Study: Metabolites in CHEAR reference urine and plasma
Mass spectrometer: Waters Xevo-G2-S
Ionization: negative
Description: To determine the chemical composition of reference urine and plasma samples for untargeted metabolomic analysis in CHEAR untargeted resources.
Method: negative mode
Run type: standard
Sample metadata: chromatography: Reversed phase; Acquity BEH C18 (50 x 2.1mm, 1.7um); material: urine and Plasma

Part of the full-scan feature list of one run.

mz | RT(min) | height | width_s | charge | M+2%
301.010 | 2.08 | 3.0e3 | 9 | - | -
489.023 | 2.08 | 2.9e3 | 11 | - | -
368.980 | 2.10 | 3.8e3 | 19 | - | -
235.003 | 2.10 | 3.6e3 | 13 | - | -
440.984 | 2.10 | 3.5e3 | 25 | - | -
559.014 | 2.10 | 3.1e3 | 11 | - | -
573.021 | 2.10 | 3.1e3 | 10 | - | -
232.008 | 2.10 | 3.0e3 | 8 | - | -
795.048 | 2.10 | 2.7e3 | 21 | - | -
403.013 | 2.11 | 3.8e3 | 17 | - | -
619.032 | 2.11 | 3.7e3 | 12 | - | -
827.034 | 2.11 | 3.5e3 | 13 | - | -
469.029 | 2.11 | 3.4e3 | 17 | - | -
508.985 | 2.11 | 3.4e3 | 20 | - | -
616.998 | 2.11 | 3.4e3 | 14 | - | -
779.015 | 2.11 | 3.3e3 | 12 | - | -
701.033 | 2.11 | 3.2e3 | 10 | - | -
287.009 | 2.11 | 3.2e3 | 6 | - | -
516.988 | 2.11 | 3.2e3 | 5 | - | -
275.006 | 2.11 | 3.2e3 | 13 | - | -
556.987 | 2.11 | 3.1e3 | 42 | - | -
477.001 | 2.11 | 3.0e3 | 10 | - | -
295.009 | 2.11 | 3.0e3 | 11 | - | -
500.983 | 2.11 | 2.9e3 | 6 | - | -
586.993 | 2.11 | 2.8e3 | 10 | - | -
921.035 | 2.11 | 2.7e3 | 10 | - | -
197.002 | 2.11 | 2.7e3 | 6 | - | -
700.993 | 2.11 | 2.6e3 | 9 | - | -
478.988 | 2.13 | 3.7e3 | 17 | - | -
607.009 | 2.13 | 3.6e3 | 7 | - | -
709.007 | 2.13 | 3.6e3 | 21 | - | -
409.006 | 2.13 | 3.6e3 | 6 | - | -
414.988 | 2.13 | 3.4e3 | 14 | - | -
189.000 | 2.13 | 3.3e3 | 10 | - | -
767.022 | 2.13 | 3.3e3 | 12 | - | -
596.994 | 2.13 | 3.0e3 | 7 | - | -
662.995 | 2.13 | 2.8e3 | 9 | - | -
670.993 | 2.13 | 2.8e3 | 8 | - | -
542.986 | 2.13 | 2.6e3 | 14 | - | -
356.976 | 2.15 | 3.7e3 | 5 | - | -
234.987 | 2.15 | 3.6e3 | 9 | - | -
699.005 | 2.15 | 3.6e3 | 8 | - | -
494.992 | 2.15 | 3.5e3 | 9 | - | -
598.995 | 2.15 | 2.9e3 | 6 | - | -
474.982 | 2.15 | 2.8e3 | 29 | - | -
390.974 | 2.15 | 2.5e3 | 17 | - | -
639.005 | 2.16 | 3.8e3 | 13 | - | -
514.993 | 2.16 | 3.6e3 | 40 | - | -
490.988 | 2.16 | 3.6e3 | 28 | - | -
705.030 | 2.16 | 3.5e3 | 5 | - | -
843.033 | 2.16 | 3.5e3 | 20 | - | -
406.984 | 2.16 | 3.5e3 | 5 | - | -
809.026 | 2.16 | 2.8e3 | 16 | - | -
549.023 | 2.16 | 2.7e3 | 13 | - | -
337.002 | 2.18 | 3.8e3 | 11 | - | -
411.012 | 2.18 | 3.7e3 | 8 | - | -
281.007 | 2.18 | 3.6e3 | 14 | - | -
554.999 | 2.18 | 3.4e3 | 9 | - | -
355.024 | 2.18 | 3.3e3 | 32 | - | -
805.024 | 2.18 | 3.3e3 | 10 | - | -
655.035 | 2.18 | 3.3e3 | 18 | - | -
515.023 | 2.18 | 2.9e3 | 9 | - | -
580.986 | 2.18 | 2.4e3 | 10 | - | -
376.982 | 2.20 | 3.7e3 | 6 | - | -
425.004 | 2.20 | 3.7e3 | 5 | - | -
196.984 | 2.20 | 3.7e3 | 41 | - | -
625.019 | 2.20 | 3.5e3 | 16 | - | -
530.990 | 2.20 | 3.4e3 | 18 | - | -
216.991 | 2.20 | 3.3e3 | 39 | - | -
436.982 | 2.20 | 3.2e3 | 10 | - | -
619.001 | 2.20 | 3.1e3 | 9 | - | -
522.985 | 2.20 | 2.9e3 | 8 | - | -
438.976 | 2.20 | 2.7e3 | 9 | - | -
551.036 | 2.20 | 2.7e3 | 33 | - | -
476.980 | 2.20 | 2.6e3 | 7 | - | -
707.035 | 2.20 | 2.4e3 | 9 | - | -
548.989 | 2.22 | 3.7e3 | 12 | - | -
587.023 | 2.22 | 3.6e3 | 24 | - | -
751.019 | 2.22 | 3.5e3 | 7 | - | -
445.014 | 2.22 | 3.3e3 | 7 | - | -
523.024 | 2.22 | 3.3e3 | 5 | - | -
711.025 | 2.22 | 3.2e3 | 5 | - | -
329.011 | 2.22 | 3.2e3 | 8 | - | -
719.034 | 2.22 | 2.2e3 | 7 | - | -
272.995 | 2.24 | 3.8e3 | 33 | - | -
516.995 | 2.24 | 3.8e3 | 15 | - | -
615.039 | 2.24 | 3.7e3 | 9 | - | -
569.026 | 2.24 | 3.3e3 | 12 | - | -
584.999 | 2.24 | 3.2e3 | 10 | - | -
375.012 | 2.24 | 3.0e3 | 16 | - | -
865.028 | 2.24 | 3.0e3 | 11 | - | -
332.979 | 2.24 | 2.9e3 | 13 | - | -
567.030 | 2.24 | 2.6e3 | 9 | - | -
706.999 | 2.24 | 2.1e3 | 11 | - | -
311.003 | 2.25 | 3.8e3 | 9 | - | -
821.040 | 2.25 | 3.8e3 | 9 | - | -
593.002 | 2.25 | 3.8e3 | 13 | - | -
628.996 | 2.25 | 3.2e3 | 31 | - | -
176.996 | 2.25 | 3.0e3 | 10 | - | -
737.019 | 2.25 | 2.8e3 | 14 | - | -
789.016 | 2.27 | 3.8e3 | 9 | - | -
673.024 | 2.27 | 3.7e3 | 26 | - | -
691.001 | 2.27 | 3.5e3 | 6 | - | -
465.022 | 2.27 | 3.3e3 | 5 | - | -
767.009 | 2.27 | 2.6e3 | 11 | - | -
745.011 | 2.27 | 2.5e3 | 9 | - | -
513.031 | 2.29 | 3.1e3 | 8 | - | -
488.994 | 2.29 | 3.1e3 | 8 | - | -
364.980 | 2.29 | 3.1e3 | 8 | - | -
643.024 | 2.29 | 3.0e3 | 17 | - | -
755.033 | 2.29 | 2.6e3 | 10 | - | -
573.028 | 2.29 | 2.6e3 | 8 | - | -
252.983 | 2.29 | 2.6e3 | 7 | - | -
231.003 | 2.29 | 2.2e3 | 8 | - | -
182.988 | 2.29 | 2.1e3 | 7 | - | -
420.988 | 2.30 | 3.6e3 | 12 | - | -
389.005 | 2.30 | 3.6e3 | 8 | - | -
635.001 | 2.30 | 3.5e3 | 5 | - | -
294.981 | 2.30 | 3.2e3 | 10 | - | -
282.978 | 2.30 | 3.1e3 | 5 | - | -
460.988 | 2.30 | 3.0e3 | 13 | - | -
617.033 | 2.30 | 2.9e3 | 8 | - | -
729.036 | 2.30 | 2.8e3 | 11 | - | -
425.013 | 2.30 | 2.8e3 | 5 | - | -
793.013 | 2.30 | 2.6e3 | 8 | - | -
623.027 | 2.30 | 2.4e3 | 8 | - | -
565.029 | 2.30 | 2.0e3 | 8 | - | -
485.005 | 2.32 | 3.5e3 | 7 | - | -
404.985 | 2.32 | 3.4e3 | 13 | - | -
791.024 | 2.32 | 3.4e3 | 4 | - | -
591.023 | 2.32 | 3.3e3 | 6 | - | -
365.012 | 2.32 | 3.2e3 | 6 | - | -
497.004 | 2.32 | 3.1e3 | 9 | - | -
801.029 | 2.32 | 2.8e3 | 15 | - | -
393.015 | 2.32 | 2.6e3 | 9 | - | -
209.006 | 2.32 | 2.3e3 | 10 | - | -
313.009 | 2.34 | 3.8e3 | 9 | - | -
430.998 | 2.34 | 3.7e3 | 9 | - | -
533.031 | 2.34 | 3.4e3 | 12 | - | -
294.999 | 2.34 | 3.3e3 | 6 | - | -
751.031 | 2.34 | 3.2e3 | 10 | - | -
701.017 | 2.34 | 3.1e3 | 10 | - | -
475.003 | 2.34 | 3.1e3 | 7 | - | -
699.015 | 2.34 | 3.0e3 | 7 | - | -
214.996 | 2.34 | 3.0e3 | 7 | - | -
451.029 | 2.34 | 2.7e3 | 4 | - | -
223.797 | 2.34 | 2.6e3 | 6 | - | -
387.028 | 2.34 | 2.5e3 | 8 | - | -
741.022 | 2.36 | 3.8e3 | 5 | - | -
725.037 | 2.36 | 3.8e3 | 14 | - | -
445.019 | 2.36 | 3.6e3 | 6 | - | -
232.983 | 2.36 | 3.4e3 | 21 | - | -
565.016 | 2.36 | 3.0e3 | 14 | - | -
400.977 | 2.36 | 2.8e3 | 5 | - | -
606.994 | 2.36 | 2.6e3 | 9 | - | -
655.004 | 2.36 | 2.3e3 | 7 | - | -
811.021 | 2.36 | 2.1e3 | 6 | - | -
387.014 | 2.37 | 3.8e3 | 16 | - | -
555.018 | 2.37 | 3.7e3 | 6 | - | -
194.986 | 2.37 | 3.6e3 | 9 | - | -
480.993 | 2.37 | 3.6e3 | 10 | - | -
291.014 | 2.37 | 3.6e3 | 10 | - | -
314.980 | 2.37 | 3.5e3 | 16 | - | -
282.997 | 2.37 | 3.5e3 | 8 | - | -
677.039 | 2.37 | 3.4e3 | 9 | - | -
308.984 | 2.37 | 3.4e3 | 10 | - | -
723.027 | 2.37 | 3.3e3 | 19 | - | -
669.031 | 2.37 | 3.2e3 | 6 | - | -
241.012 | 2.37 | 3.2e3 | 22 | - | -
594.995 | 2.37 | 3.1e3 | 7 | - | -
364.985 | 2.37 | 2.5e3 | 8 | - | -
721.041 | 2.37 | 2.5e3 | 11 | - | -
576.995 | 2.37 | 2.5e3 | 7 | - | -
221.800 | 2.37 | 2.2e3 | 10 | - | -
352.988 | 2.39 | 3.7e3 | 11 | - | -
566.993 | 2.39 | 3.6e3 | 11 | - | -
353.013 | 2.39 | 3.5e3 | 10 | - | -
537.010 | 2.39 | 3.4e3 | 16 | - | -
611.008 | 2.39 | 3.3e3 | 10 | - | -
361.018 | 2.39 | 3.0e3 | 16 | - | -
498.990 | 2.39 | 3.0e3 | 7 | - | -
759.031 | 2.39 | 2.9e3 | 9 | - | -
303.011 | 2.39 | 2.6e3 | 10 | - | -
478.996 | 2.39 | 2.6e3 | 7 | - | -
515.030 | 2.39 | 2.5e3 | 10 | - | -
429.020 | 2.39 | 2.5e3 | 6 | - | -
480.985 | 2.39 | 2.3e3 | 10 | - | -
307.012 | 2.39 | 2.3e3 | 7 | - | -
753.025 | 2.39 | 2.2e3 | 8 | - | -
305.018 | 2.39 | 2.1e3 | 8 | - | -
543.031 | 2.41 | 3.3e3 | 9 | - | -
607.015 | 2.41 | 3.2e3 | 35 | - | -
703.023 | 2.41 | 3.2e3 | 29 | - | -
743.025 | 2.41 | 3.2e3 | 11 | - | -
589.032 | 2.41 | 3.1e3 | 10 | - | -
577.024 | 2.41 | 2.9e3 | 14 | - | -
675.014 | 2.41 | 2.9e3 | 16 | - | -
315.005 | 2.41 | 2.8e3 | 8 | - | -
681.007 | 2.41 | 2.8e3 | 13 | - | -
225.003 | 2.41 | 2.7e3 | 9 | - | -
338.979 | 2.41 | 2.6e3 | 11 | - | -
326.979 | 2.41 | 2.6e3 | 9 | - | -
411.007 | 2.41 | 2.6e3 | 4 | - | -
933.027 | 2.41 | 2.2e3 | 5 | - | -
773.003 | 2.41 | 2.0e3 | 7 | - | -
617.015 | 2.42 | 3.7e3 | 4 | - | -
545.002 | 2.42 | 3.6e3 | 17 | - | -
599.026 | 2.42 | 3.1e3 | 17 | - | -
188.997 | 2.42 | 3.0e3 | 16 | - | -
615.018 | 2.42 | 2.9e3 | 12 | - | -
683.037 | 2.42 | 2.7e3 | 14 | - | -
753.035 | 2.44 | 3.8e3 | 22 | - | -
595.029 | 2.44 | 3.5e3 | 24 | - | -
417.023 | 2.44 | 3.2e3 | 7 | - | -
619.023 | 2.44 | 3.2e3 | 17 | - | -
659.017 | 2.44 | 2.9e3 | 4 | - | -
266.981 | 2.44 | 2.7e3 | 21 | - | -
685.026 | 2.44 | 2.6e3 | 7 | - | -
785.024 | 2.44 | 2.5e3 | 9 | - | -
397.020 | 2.44 | 2.5e3 | 8 | - | -
257.006 | 2.44 | 2.5e3 | 10 | - | -
473.017 | 2.44 | 2.4e3 | 6 | - | -
564.992 | 2.44 | 2.3e3 | 6 | - | -
405.020 | 2.46 | 3.5e3 | 16 | - | -
529.021 | 2.46 | 3.4e3 | 11 | - | -
433.014 | 2.46 | 3.4e3 | 8 | - | -
320.983 | 2.46 | 3.2e3 | 9 | - | -
431.022 | 2.46 | 3.1e3 | 7 | - | -
503.019 | 2.46 | 3.0e3 | 9 | - | -
413.019 | 2.46 | 3.0e3 | 16 | - | -
479.012 | 2.46 | 2.8e3 | 10 | - | -
554.997 | 2.46 | 2.8e3 | 7 | - | -
232.991 | 2.46 | 2.7e3 | 9 | - | -
520.996 | 2.47 | 3.8e3 | 25 | - | -
258.990 | 2.47 | 3.5e3 | 11 | - | -
671.018 | 2.47 | 3.4e3 | 8 | - | -
492.989 | 2.47 | 3.3e3 | 18 | - | -
635.016 | 2.47 | 3.3e3 | 11 | - | -
328.982 | 2.47 | 3.1e3 | 13 | - | -
323.020 | 2.47 | 2.9e3 | 22 | - | -
661.009 | 2.47 | 2.8e3 | 6 | - | -
679.035 | 2.47 | 2.8e3 | 9 | - | -
209.004 | 2.47 | 2.7e3 | 11 | - | -
561.038 | 2.47 | 2.3e3 | 5 | - | -
405.027 | 2.47 | 2.1e3 | 11 | - | -
281.010 | 2.47 | 1.7e3 | 5 | - | -
469.024 | 2.49 | 3.7e3 | 11 | - | -
230.996 | 2.49 | 3.7e3 | 9 | - | -
394.992 | 2.49 | 3.5e3 | 11 | - | -
719.028 | 2.49 | 3.5e3 | 10 | - | -
567.012 | 2.49 | 3.5e3 | 23 | - | -
619.035 | 2.49 | 3.4e3 | 9 | - | -
627.020 | 2.49 | 3.1e3 | 13 | - | -
821.021 | 2.49 | 3.1e3 | 14 | - | -
301.009 | 2.49 | 3.0e3 | 31 | - | -
315.012 | 2.49 | 2.8e3 | 6 | - | -
194.989 | 2.49 | 2.8e3 | 18 | - | -
459.020 | 2.49 | 2.8e3 | 6 | - | -
384.983 | 2.49 | 2.7e3 | 13 | - | -
521.021 | 2.49 | 2.7e3 | 6 | - | -
676.995 | 2.49 | 2.4e3 | 14 | - | -
767.039 | 2.49 | 2.4e3 | 9 | - | -
506.985 | 2.49 | 2.3e3 | 5 | - | -
496.981 | 2.49 | 2.3e3 | 9 | - | -
477.034 | 2.49 | 2.2e3 | 5 | - | -
465.033 | 2.49 | 1.9e3 | 9 | - | -
801.003 | 2.49 | 1.9e3 | 14 | - | -
379.008 | 2.51 | 3.6e3 | 26 | - | -
302.982 | 2.51 | 3.6e3 | 9 | - | -
787.045 | 2.51 | 3.2e3 | 22 | - | -
519.018 | 2.51 | 3.1e3 | 11 | - | -
200.999 | 2.51 | 2.9e3 | 26 | - | -
633.024 | 2.51 | 2.9e3 | 9 | - | -
659.027 | 2.51 | 2.8e3 | 6 | - | -
593.028 | 2.51 | 2.8e3 | 21 | - | -
362.985 | 2.51 | 2.7e3 | 9 | - | -
271.002 | 2.51 | 2.6e3 | 6 | - | -
691.012 | 2.51 | 2.6e3 | 9 | - | -
518.983 | 2.51 | 2.2e3 | 7 | - | -
279.012 | 2.51 | 2.2e3 | 10 | - | -
703.047 | 2.51 | 1.9e3 | 10 | - | -
555.012 | 2.53 | 3.6e3 | 6 | - | -
589.017 | 2.53 | 3.4e3 | 9 | - | -
601.019 | 2.53 | 3.4e3 | 12 | - | -
448.986 | 2.53 | 3.1e3 | 8 | - | -
595.041 | 2.53 | 3.1e3 | 29 | - | -
707.012 | 2.53 | 2.8e3 | 12 | - | -
739.036 | 2.53 | 2.7e3 | 10 | - | -
759.018 | 2.53 | 2.5e3 | 9 | - | -
438.984 | 2.53 | 2.3e3 | 6 | - | -
599.002 | 2.55 | 3.7e3 | 11 | - | -
454.992 | 2.55 | 3.6e3 | 10 | - | -
549.016 | 2.55 | 3.5e3 | 16 | - | -
621.023 | 2.55 | 3.3e3 | 20 | - | -
456.993 | 2.55 | 3.3e3 | 10 | - | -
410.990 | 2.55 | 3.2e3 | 24 | - | -
683.021 | 2.55 | 3.1e3 | 10 | - | -
391.014 | 2.55 | 3.0e3 | 18 | - | -
579.006 | 2.55 | 2.9e3 | 17 | - | -
373.022 | 2.55 | 2.8e3 | 10 | - | -
206.989 | 2.55 | 2.8e3 | 23 | - | -
483.018 | 2.55 | 2.7e3 | 9 | - | -
446.984 | 2.55 | 2.6e3 | 8 | - | -
223.798 | 2.55 | 2.5e3 | 13 | - | -
365.019 | 2.55 | 2.4e3 | 9 | - | -
350.984 | 2.56 | 3.8e3 | 12 | - | -
351.011 | 2.56 | 3.7e3 | 11 | - | -
474.992 | 2.56 | 3.5e3 | 21 | - | -
307.004 | 2.56 | 3.5e3 | 11 | - | -
425.014 | 2.56 | 3.4e3 | 13 | - | -
480.995 | 2.56 | 3.2e3 | 8 | - | -
583.029 | 2.56 | 3.2e3 | 9 | - | -
295.010 | 2.56 | 3.0e3 | 8 | - | -
560.999 | 2.56 | 2.8e3 | 11 | - | -
711.032 | 2.56 | 2.8e3 | 4 | - | -
525.024 | 2.56 | 2.7e3 | 6 | - | -
669.006 | 2.56 | 2.6e3 | 8 | - | -
204.992 | 2.56 | 2.6e3 | 19 | - | -
404.993 | 2.56 | 2.5e3 | 15 | - | -
434.983 | 2.56 | 2.4e3 | 25 | - | -
655.026 | 2.56 | 2.2e3 | 13 | - | -
436.981 | 2.56 | 1.9e3 | 11 | - | -
469.035 | 2.56 | 1.8e3 | 7 | - | -
565.007 | 2.58 | 3.8e3 | 9 | - | -
414.984 | 2.58 | 3.3e3 | 11 | - | -
515.017 | 2.58 | 3.3e3 | 12 | - | -
551.010 | 2.58 | 3.2e3 | 10 | - | -
667.025 | 2.58 | 3.0e3 | 20 | - | -
386.996 | 2.58 | 3.0e3 | 12 | - | -
527.021 | 2.58 | 3.0e3 | 8 | - | -
468.990 | 2.58 | 2.9e3 | 13 | - | -
458.996 | 2.58 | 2.8e3 | 4 | - | -
547.026 | 2.58 | 2.7e3 | 30 | - | -
273.018 | 2.58 | 2.2e3 | 13 | - | -
544.990 | 2.58 | 2.1e3 | 14 | - | -
825.044 | 2.58 | 2.1e3 | 8 | - | -
801.052 | 2.58 | 2.1e3 | 13 | - | -
570.994 | 2.58 | 2.0e3 | 8 | - | -
522.997 | 2.60 | 3.6e3 | 11 | - | -
596.996 | 2.60 | 3.6e3 | 11 | - | -
409.010 | 2.60 | 3.5e3 | 12 | - | -
649.016 | 2.60 | 3.4e3 | 15 | - | -
445.013 | 2.60 | 3.4e3 | 11 | - | -
645.027 | 2.60 | 3.4e3 | 8 | - | -
245.006 | 2.60 | 3.0e3 | 9 | - | -
609.020 | 2.60 | 2.9e3 | 22 | - | -
494.997 | 2.60 | 2.9e3 | 13 | - | -
509.017 | 2.60 | 2.8e3 | 14 | - | -
567.037 | 2.60 | 2.6e3 | 18 | - | -
427.016 | 2.60 | 2.5e3 | 6 | - | -
727.014 | 2.60 | 2.4e3 | 8 | - | -
424.999 | 2.60 | 2.4e3 | 8 | - | -
501.027 | 2.60 | 2.3e3 | 11 | - | -
769.017 | 2.60 | 2.1e3 | 13 | - | -
513.039 | 2.60 | 2.1e3 | 14 | - | -
220.988 | 2.61 | 3.6e3 | 9 | - | -
593.006 | 2.61 | 3.0e3 | 16 | - | -
281.005 | 2.61 | 3.0e3 | 23 | - | -
541.017 | 2.61 | 2.9e3 | 29 | - | -
625.002 | 2.61 | 2.8e3 | 12 | - | -
412.981 | 2.61 | 2.8e3 | 23 | - | -
526.995 | 2.61 | 2.8e3 | 10 | - | -
502.990 | 2.61 | 2.7e3 | 19 | - | -
426.985 | 2.61 | 2.7e3 | 29 | - | -
553.009 | 2.61 | 2.6e3 | 11 | - | -
661.000 | 2.61 | 2.6e3 | 5 | - | -
705.012 | 2.61 | 2.5e3 | 12 | - | -
869.037 | 2.61 | 2.4e3 | 13 | - | -
735.031 | 2.61 | 2.4e3 | 12 | - | -
594.999 | 2.61 | 2.3e3 | 13 | - | -
693.044 | 2.61 | 2.3e3 | 10 | - | -
671.002 | 2.61 | 2.2e3 | 9 | - | -
381.019 | 2.61 | 2.2e3 | 9 | - | -
376.977 | 2.61 | 2.1e3 | 10 | - | -
673.036 | 2.61 | 2.0e3 | 7 | - | -
256.984 | 2.63 | 3.6e3 | 32 | - | -
452.999 | 2.63 | 3.6e3 | 9 | - | -
409.001 | 2.63 | 3.4e3 | 12 | - | -
715.027 | 2.63 | 3.2e3 | 13 | - | -
192.987 | 2.63 | 2.9e3 | 17 | - | -
383.024 | 2.63 | 2.9e3 | 8 | - | -
525.008 | 2.63 | 2.9e3 | 9 | - | -
677.021 | 2.63 | 2.6e3 | 7 | - | -
635.013 | 2.63 | 2.6e3 | 9 | - | -
431.017 | 2.63 | 2.6e3 | 6 | - | -
751.009 | 2.63 | 2.5e3 | 14 | - | -
636.993 | 2.63 | 2.5e3 | 18 | - | -
887.030 | 2.63 | 2.3e3 | 8 | - | -
346.981 | 2.63 | 2.1e3 | 9 | - | -
278.981 | 2.63 | 2.1e3 | 5 | - | -
735.002 | 2.63 | 2.0e3 | 8 | - | -
743.009 | 2.63 | 1.8e3 | 10 | - | -
601.029 | 2.65 | 3.7e3 | 24 | - | -
458.988 | 2.65 | 3.6e3 | 11 | - | -
298.989 | 2.65 | 3.4e3 | 9 | - | -
261.002 | 2.65 | 3.3e3 | 10 | - | -
251.995 | 2.65 | 2.9e3 | 16 | - | -
288.989 | 2.65 | 2.9e3 | 4 | - | -
246.982 | 2.65 | 2.8e3 | 5 | - | -
354.987 | 2.65 | 2.8e3 | 9 | - | -
